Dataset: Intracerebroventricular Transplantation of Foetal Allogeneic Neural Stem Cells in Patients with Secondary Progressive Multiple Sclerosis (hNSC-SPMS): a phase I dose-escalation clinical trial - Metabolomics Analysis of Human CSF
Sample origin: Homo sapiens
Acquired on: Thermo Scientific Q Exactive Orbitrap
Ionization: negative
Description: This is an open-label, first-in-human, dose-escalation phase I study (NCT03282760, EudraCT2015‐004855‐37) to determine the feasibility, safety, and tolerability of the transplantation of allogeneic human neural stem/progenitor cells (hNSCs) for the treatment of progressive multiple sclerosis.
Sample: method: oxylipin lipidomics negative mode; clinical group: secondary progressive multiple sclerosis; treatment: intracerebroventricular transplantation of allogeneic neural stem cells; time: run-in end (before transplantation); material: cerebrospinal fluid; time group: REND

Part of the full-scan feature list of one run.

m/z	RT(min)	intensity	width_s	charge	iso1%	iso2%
628.110	5.11	3.2e4	3	-	-	-
589.070	5.11	3.2e4	3	1	50	-
527.021	5.11	3.1e4	3	-	-	-
539.013	5.11	3.0e4	3	-	-	-
615.110	5.11	2.8e4	3	1	49	-
317.019	5.11	2.8e4	3	-	-	-
533.005	5.11	2.4e4	3	-	-	-
638.126	5.11	2.3e4	3	-	-	-
625.127	5.11	2.0e4	4	-	-	-
525.042	5.11	2.0e4	6	-	-	-
624.108	5.11	1.9e4	3	-	-	-
635.038	5.12	1.4e5	3	1	56	63
315.058	5.12	1.2e5	3	-	-	-
647.110	5.12	7.8e4	3	-	-	-
649.107	5.12	7.2e4	3	1	41	20
725.323	5.12	7.0e4	3	1	42	-
701.428	5.12	6.7e4	3	1	41	-
648.110	5.12	5.6e4	3	-	-	-
627.109	5.12	4.1e4	4	-	-	-
698.287	5.12	3.9e4	3	-	-	-
581.048	5.12	3.3e4	3	-	-	-
105.044	5.12	2.5e4	24	-	-	-
739.339	5.12	2.4e4	1	-	-	-
316.057	5.12	2.1e4	4	-	-	-
691.398	5.12	3.2e4	3	-	-	-
701.165	5.12	2.4e4	3	-	-	-
611.134	5.12	2.3e4	3	-	-	-
659.028	5.13	8.6e4	4	1	55	39
624.129	5.13	2.5e4	4	-	-	-
689.092	5.13	2.1e4	3	-	-	-
372.066	5.13	1.3e5	3	-	-	-
369.141	5.14	5.1e4	3	-	-	-
257.212	5.14	2.5e4	4	-	-	-
415.147	5.14	2.1e4	3	-	-	-
285.124	5.14	2.1e4	3	-	-	-
605.239	5.15	7.9e4	3	1	41	-
581.241	5.15	7.3e4	3	1	39	-
333.138	5.15	5.3e4	2	-	-	-
613.076	5.15	4.0e4	4	1	56	38
524.336	5.15	3.1e4	2	-	-	-
283.109	5.15	2.4e4	3	-	-	-
505.302	5.15	2.0e4	3	-	-	-
363.222	5.16	2.0e4	3	-	-	-
359.011	5.19	3.2e4	3	-	-	-
431.123	5.19	2.4e4	8	1	35	-
353.216	5.19	1.9e4	7	-	-	-
597.081	5.19	1.1e5	3	1	52	33
477.370	5.19	2.8e4	3	-	-	-
526.352	5.19	2.3e4	2	-	-	-
633.058	5.19	1.9e4	2	-	-	-
523.062	5.20	1.9e5	2	1	42	26
271.228	5.20	8.7e4	4	1	17	-
643.087	5.20	3.9e4	2	1	54	44
559.039	5.20	3.8e4	2	1	37	60
569.068	5.20	3.0e4	3	-	-	-
433.011	5.20	2.9e4	3	-	-	-
531.318	5.22	5.8e4	3	1	32	-
733.138	5.22	4.5e4	2	1	70	55
554.347	5.22	2.1e4	2	-	-	-
387.061	5.24	1.9e5	3	1	25	18
321.211	5.24	6.7e4	3	1	19	-
373.063	5.25	1.2e5	5	1	20	-
573.091	5.25	7.7e4	2	1	40	57
475.364	5.25	4.9e4	2	-	-	-
449.313	5.25	2.3e4	24	-	-	-
519.104	5.27	5.5e4	2	-	-	-
301.023	5.27	1.5e5	3	-	-	-
381.054	5.28	9.1e4	3	-	-	-
187.097	5.28	6.7e4	5	-	-	-
223.381	5.29	2.8e5	4	-	-	-
223.676	5.29	2.3e5	2	-	-	-
167.019	5.29	1.5e5	3	-	-	-
243.035	5.29	1.3e5	3	-	-	-
242.039	5.29	1.2e5	3	-	-	-
387.097	5.29	1.2e5	2	-	-	-
579.675	5.29	1.2e5	3	-	-	-
248.960	5.29	1.1e5	2	-	-	-
313.497	5.29	9.8e4	3	-	-	-
296.512	5.29	9.7e4	3	-	-	-
145.049	5.29	6.8e4	2	-	-	-
206.996	5.29	2.7e5	3	-	-	-
239.670	5.29	2.5e5	3	-	-	-
164.817	5.29	2.3e5	2	-	-	-
165.261	5.29	2.0e5	2	-	-	-
301.041	5.29	1.7e5	2	-	-	-
639.182	5.29	1.6e5	3	-	-	-
224.672	5.29	1.6e5	3	-	-	-
221.049	5.29	1.5e5	2	-	-	-
240.664	5.29	1.4e5	3	-	-	-
582.604	5.29	1.2e5	3	-	-	-
598.130	5.29	1.1e5	3	-	-	-
118.961	5.29	9.9e4	2	-	-	-
133.068	5.29	9.1e4	3	-	-	-
210.066	5.29	8.6e4	3	-	-	-
312.505	5.30	2.6e5	4	-	-	-
164.820	5.30	1.3e5	3	-	-	-
150.988	5.30	1.1e5	3	-	-	-
224.675	5.30	7.9e4	3	-	-	-
136.047	5.30	2.3e5	3	-	-	-
475.364	5.30	1.7e5	1	-	-	-
140.071	5.30	1.4e5	4	-	-	-
311.099	5.30	1.2e5	3	-	-	-
106.040	5.30	1.0e5	3	-	-	-
117.927	5.30	9.7e4	2	-	-	-
130.040	5.30	9.0e4	45	-	-	-
240.668	5.30	7.7e4	2	-	-	-
449.312	5.31	2.3e5	2	-	-	-
553.109	5.31	1.9e5	3	1	29	-
391.019	5.31	1.8e5	3	-	-	-
599.115	5.31	1.2e5	2	-	-	-
531.046	5.31	1.1e5	2	-	-	-
577.105	5.31	1.0e5	3	-	-	-
507.031	5.31	8.6e4	2	-	-	-
297.582	5.31	8.1e4	3	-	-	-
467.053	5.31	6.6e4	2	-	-	-
158.978	5.31	5.2e4	9	-	-	-
378.276	5.31	9.7e4	20	-	-	-
657.159	5.31	5.8e4	7	-	-	-
101.932	5.31	5.6e4	1	-	-	-
123.055	5.31	5.3e4	18	-	-	-
495.049	5.32	6.2e4	2	-	-	-
146.982	5.32	5.4e4	16	-	-	-
121.028	5.32	5.2e4	18	-	-	-
155.082	5.32	4.6e4	5	-	-	-
112.039	5.32	3.1e4	2	-	-	-
567.089	5.33	1.7e5	7	1	50	36
431.033	5.33	1.2e5	8	-	-	-
595.101	5.33	7.5e4	4	1	52	-
218.982	5.33	2.8e4	9	-	-	-
433.011	5.33	1.1e5	2	-	-	-
607.470	5.33	8.6e4	3	1	52	-
297.244	5.33	7.5e4	4	-	-	-
649.089	5.33	5.8e4	2	-	-	-
391.150	5.33	4.7e4	1	-	-	-
651.086	5.33	4.7e4	1	-	-	-
299.259	5.33	3.9e4	4	-	-	-
451.023	5.33	3.5e4	2	-	-	-
121.039	5.33	3.3e4	17	-	-	-
141.066	5.33	3.2e4	17	-	-	-
597.080	5.33	2.7e4	2	-	-	-
743.140	5.33	2.4e4	11	-	-	-
149.071	5.34	2.9e4	17	-	-	-
125.071	5.34	2.5e4	13	-	-	-
731.177	5.34	2.3e4	9	-	-	-
158.892	5.34	1.9e4	16	-	-	-
179.082	5.34	2.0e4	16	-	-	-
300.026	5.35	2.1e5	3	1	8	13
301.023	5.35	1.3e5	4	-	-	-
656.160	5.35	5.7e4	18	-	-	-
282.995	5.35	5.0e4	5	-	-	-
137.071	5.35	4.7e4	17	-	-	-
730.179	5.35	2.9e4	17	-	-	-
102.955	5.35	2.7e4	17	-	-	-
181.098	5.35	2.6e4	16	-	-	-
125.034	5.35	2.3e4	16	-	-	-
152.071	5.35	2.0e4	6	-	-	-
115.039	5.36	4.4e4	18	-	-	-
162.019	5.36	2.7e4	16	-	-	-
133.040	5.36	2.3e4	16	-	-	-
241.119	5.36	2.2e4	15	-	-	-
599.321	5.36	3.4e4	3	-	-	-
557.059	5.36	3.1e4	3	-	-	-
197.093	5.36	2.1e4	9	-	-	-
157.011	5.37	1.4e5	17	-	-	-
568.362	5.37	9.4e4	2	1	34	-
600.114	5.37	3.0e4	2	-	-	-
660.028	5.37	3.0e4	5	-	-	-
138.055	5.37	2.6e4	17	-	-	-
249.978	5.37	2.5e4	8	-	-	-
601.111	5.37	2.3e4	4	-	-	-
105.044	5.37	2.1e4	16	-	-	-
168.102	5.37	2.0e4	16	-	-	-
167.082	5.38	2.5e4	17	-	-	-
537.097	5.38	2.3e4	2	-	-	-
153.066	5.38	2.1e4	14	-	-	-
509.064	5.39	2.0e5	3	1	39	23
589.087	5.39	1.6e5	3	1	40	54
391.020	5.39	1.2e5	3	1	27	24
531.047	5.39	1.1e5	3	1	44	25
433.066	5.39	6.1e4	3	1	24	-
643.141	5.39	5.0e4	3	1	61	32
437.025	5.39	3.9e4	3	-	-	-
535.098	5.39	3.7e4	3	-	-	-
525.079	5.39	2.5e4	2	-	-	-
536.099	5.39	2.2e4	3	-	-	-
361.027	5.39	2.1e4	1	-	-	-
637.142	5.39	2.0e4	2	-	-	-
509.010	5.39	2.7e5	2	1	41	31
667.048	5.39	1.7e5	2	1	55	37
553.109	5.39	7.6e4	3	1	48	30
713.054	5.39	6.1e4	3	1	65	52
467.053	5.39	3.9e4	3	-	-	-
662.056	5.39	3.9e4	2	1	39	-
318.980	5.39	3.1e4	2	-	-	-
616.105	5.39	2.7e4	3	1	46	-
576.997	5.39	2.6e4	2	-	-	-
491.090	5.39	2.5e4	3	-	-	-
735.036	5.39	2.4e4	3	-	-	-
683.093	5.39	2.0e4	2	-	-	-
418.959	5.40	1.1e5	2	1	31	19
759.044	5.40	6.8e4	2	1	72	56
689.093	5.40	6.5e4	3	1	52	38
689.031	5.40	2.4e4	1	-	-	-
527.020	5.40	2.2e4	2	-	-	-
489.278	5.42	2.1e4	4	-	-	-
439.283	5.42	5.9e4	3	1	27	34
271.228	5.43	1.9e5	3	1	18	-
339.215	5.43	2.1e4	2	-	-	-
595.102	5.44	1.7e5	3	1	45	33
433.011	5.44	1.4e5	4	1	33	22
649.089	5.44	1.2e5	3	1	51	65
451.023	5.44	9.1e4	4	1	37	21
527.056	5.44	3.7e4	4	-	-	-
505.051	5.44	3.6e4	4	1	44	-
591.050	5.44	3.5e4	3	1	49	31
773.095	5.44	2.8e4	3	1	73	73
569.067	5.44	2.2e4	6	-	-	-
447.064	5.45	2.5e5	5	1	35	24
493.070	5.45	7.7e4	4	1	41	22
659.402	5.45	3.9e4	4	1	37	-
573.090	5.45	2.5e4	2	-	-	-
369.301	5.45	2.4e4	3	-	-	-
295.189	5.46	3.9e4	3	-	-	-
227.201	5.47	1.0e5	3	1	19	-
224.032	5.47	8.2e4	6	-	-	-
614.077	5.47	3.8e4	5	-	-	-
755.133	5.47	2.8e4	2	1	54	-
654.459	5.47	2.0e4	6	-	-	-
707.077	5.48	2.8e5	2	1	60	72
581.049	5.48	2.2e5	3	1	51	37
490.997	5.48	1.2e5	2	1	40	28
739.088	5.48	9.1e4	2	1	59	49
717.106	5.48	7.2e4	2	1	57	51
649.036	5.48	5.9e4	2	1	50	31
734.096	5.48	5.3e4	3	1	61	48
761.132	5.48	3.6e4	3	1	51	44
307.047	5.48	2.9e4	3	-	-	-
159.009	5.48	2.7e4	3	-	-	-
233.028	5.48	2.4e4	3	-	-	-
721.129	5.49	1.1e5	3	1	73	90
508.341	5.49	3.4e4	2	-	-	-
558.334	5.49	3.3e4	3	-	-	-
433.332	5.49	2.1e4	4	-	-	-
636.350	5.50	5.2e4	2	1	34	-
201.038	5.50	2.9e4	16	-	-	-
597.080	5.50	2.7e4	4	1	54	-
395.220	5.50	5.1e4	2	-	-	-
685.418	5.50	2.6e4	4	-	-	-
731.067	5.51	5.6e4	5	1	71	58
691.428	5.51	4.2e4	5	1	47	-
557.479	5.51	2.1e4	2	-	-	-
659.027	5.52	7.3e4	3	1	59	52
323.221	5.52	7.2e4	4	1	25	-
585.511	5.52	6.8e4	3	1	38	-
299.259	5.52	4.1e4	4	-	-	-
643.086	5.52	3.4e4	2	1	52	47
475.160	5.52	2.1e4	2	-	-	-
474.192	5.52	4.7e4	3	1	26	-
613.542	5.52	3.7e4	3	1	48	-
470.198	5.52	2.4e4	2	-	-	-
352.286	5.52	2.3e4	2	-	-	-
297.244	5.53	9.1e4	4	1	20	-
655.068	5.53	3.3e4	2	1	61	-
222.679	5.53	2.5e4	3	-	-	-
238.672	5.53	2.0e4	3	-	-	-
253.217	5.54	1.9e5	2	-	-	-
613.076	5.54	1.4e5	2	1	63	48
649.054	5.54	4.2e4	2	-	-	-
583.495	5.54	3.4e4	3	-	-	-
717.444	5.54	3.4e4	4	1	38	-
651.051	5.54	2.3e4	2	-	-	-
300.026	5.55	2.9e5	5	-	-	-
301.023	5.55	2.0e5	5	-	-	-
499.090	5.55	5.6e4	14	-	-	-
321.205	5.55	4.6e4	2	-	-	-
302.022	5.55	3.0e4	3	-	-	-
557.060	5.56	1.4e5	3	1	51	70
739.088	5.56	1.3e5	2	1	59	42
723.128	5.56	9.2e4	2	1	48	32
785.093	5.56	8.0e4	2	1	57	45
387.098	5.56	6.7e4	4	1	22	-
722.131	5.56	6.4e4	2	-	-	-
721.130	5.56	6.4e4	3	-	-	-
649.035	5.56	5.1e4	1	1	43	-
761.133	5.57	2.8e5	2	1	60	44
490.997	5.57	2.3e5	2	1	40	26
734.096	5.57	1.4e5	2	1	55	46
524.080	5.57	7.8e4	3	1	36	-
457.317	5.57	7.1e4	2	1	28	-
611.115	5.57	6.8e4	3	1	50	31
759.115	5.57	5.2e4	2	1	45	-
755.133	5.57	5.1e4	3	1	48	28
480.310	5.57	4.7e4	2	-	-	-
775.184	5.57	4.5e4	3	1	61	41
641.108	5.57	4.4e4	3	1	45	-
775.148	5.57	3.8e4	3	1	72	58
163.061	5.57	3.5e4	3	-	-	-
627.056	5.57	3.1e4	2	-	-	-
748.146	5.57	3.0e4	3	1	42	55
747.118	5.57	2.6e4	1	-	-	-
658.048	5.57	2.6e4	3	-	-	-
740.122	5.57	2.3e4	3	1	70	-
450.044	5.57	2.2e4	3	-	-	-
659.050	5.57	1.9e4	2	-	-	-
474.192	5.58	5.9e4	2	-	-	-
112.984	5.59	2.6e5	6	-	-	-
493.070	5.59	2.4e5	2	1	39	23
115.919	5.59	2.3e5	8	-	-	-
537.114	5.59	1.9e5	2	1	44	28
375.025	5.59	1.7e5	3	1	23	-
139.006	5.59	1.0e5	4	-	-	-
509.010	5.59	8.9e4	2	1	37	28
429.195	5.59	8.3e4	2	1	30	-
463.234	5.59	6.7e4	16	-	-	-
585.511	5.59	6.4e4	3	-	-	-
657.047	5.59	5.1e4	3	-	-	-
213.149	5.59	4.9e4	17	-	-	-
523.062	5.59	4.8e4	2	-	-	-
185.118	5.59	4.7e4	9	-	-	-
575.088	5.59	4.6e4	2	-	-	-
583.119	5.59	4.5e4	2	-	-	-
281.249	5.59	4.4e4	3	-	-	-
199.133	5.59	4.3e4	3	-	-	-
227.201	5.59	4.1e4	3	-	-	-
627.147	5.59	4.0e4	2	1	51	-
519.104	5.59	3.7e4	2	-	-	-
227.165	5.59	3.4e4	11	-	-	-
311.202	5.59	3.3e4	3	-	-	-
156.894	5.59	3.2e4	17	-	-	-
241.181	5.59	3.2e4	3	-	-	-
116.920	5.59	3.2e4	2	-	-	-
159.065	5.59	3.0e4	7	-	-	-
157.050	5.59	2.6e4	3	-	-	-
242.176	5.59	2.5e4	3	-	-	-
185.081	5.59	2.3e4	3	-	-	-
161.893	5.59	2.3e4	5	-	-	-
469.161	5.59	2.2e4	2	-	-	-
164.895	5.59	2.1e4	16	-	-	-
471.200	5.59	2.0e4	2	-	-	-
229.144	5.59	2.0e4	16	-	-	-
171.066	5.59	1.9e4	4	-	-	-
269.212	5.60	9.8e4	4	-	-	-
312.172	5.60	8.2e4	22	-	-	-
407.265	5.60	7.7e4	2	-	-	-
667.533	5.60	7.4e4	2	1	42	-
265.148	5.60	6.2e4	18	-	-	-
573.091	5.60	5.5e4	2	-	-	-
451.058	5.60	4.7e4	2	-	-	-
421.030	5.60	4.2e4	2	-	-	-
475.160	5.60	3.8e4	2	-	-	-
505.150	5.60	3.8e4	2	-	-	-
515.052	5.60	3.2e4	2	-	-	-
503.149	5.60	2.9e4	2	-	-	-
418.959	5.60	2.7e4	3	-	-	-
345.032	5.60	2.6e4	2	-	-	-
666.538	5.60	2.4e4	2	-	-	-
285.207	5.60	2.0e4	3	-	-	-
538.186	5.60	2.8e4	2	-	-	-
725.087	5.61	5.5e4	2	1	52	68
100.932	5.61	2.7e5	6	-	-	-
537.133	5.62	1.9e5	4	-	-	-
597.120	5.62	1.8e5	2	-	-	-
489.278	5.62	9.8e4	4	-	-	-
567.161	5.62	8.7e4	4	-	-	-
359.084	5.62	2.6e5	3	1	33	-
565.164	5.62	2.4e5	4	-	-	-
653.089	5.62	1.8e5	2	-	-	-
460.835	5.62	1.7e5	3	-	-	-
431.123	5.62	1.6e5	3	-	-	-
537.417	5.62	1.5e5	2	-	-	-
507.932	5.62	1.0e5	2	-	-	-
555.097	5.62	9.4e4	3	-	-	-
507.435	5.62	9.0e4	2	-	-	-
579.180	5.62	8.1e4	3	-	-	-
549.131	5.63	2.9e5	3	-	-	-
461.389	5.63	1.8e5	3	1	47	-
393.071	5.63	1.8e5	2	-	-	-
339.002	5.63	1.8e5	3	-	-	-
639.127	5.63	1.6e5	2	-	-	-
539.433	5.63	1.6e5	2	-	-	-
120.825	5.63	1.4e5	3	-	-	-
355.033	5.63	1.3e5	2	-	-	-
432.123	5.63	1.1e5	2	-	-	-
338.989	5.63	8.8e4	3	-	-	-
561.149	5.63	8.3e4	3	-	-	-
575.108	5.63	8.3e4	3	-	-	-
355.021	5.63	7.7e4	2	-	-	-
560.148	5.63	7.3e4	4	-	-	-
301.006	5.63	6.9e4	3	-	-	-
241.217	5.63	5.2e4	4	-	-	-
529.104	5.63	1.9e5	3	-	-	-
633.057	5.63	1.8e5	2	-	-	-
281.016	5.63	1.7e5	2	-	-	-
566.163	5.63	1.7e5	4	-	-	-
115.405	5.63	1.4e5	3	-	-	-
635.055	5.63	1.3e5	2	-	-	-
134.893	5.63	9.4e4	4	-	-	-
208.976	5.63	9.1e4	3	-	-	-
120.942	5.63	6.8e4	3	-	-	-
120.959	5.63	6.4e4	3	-	-	-
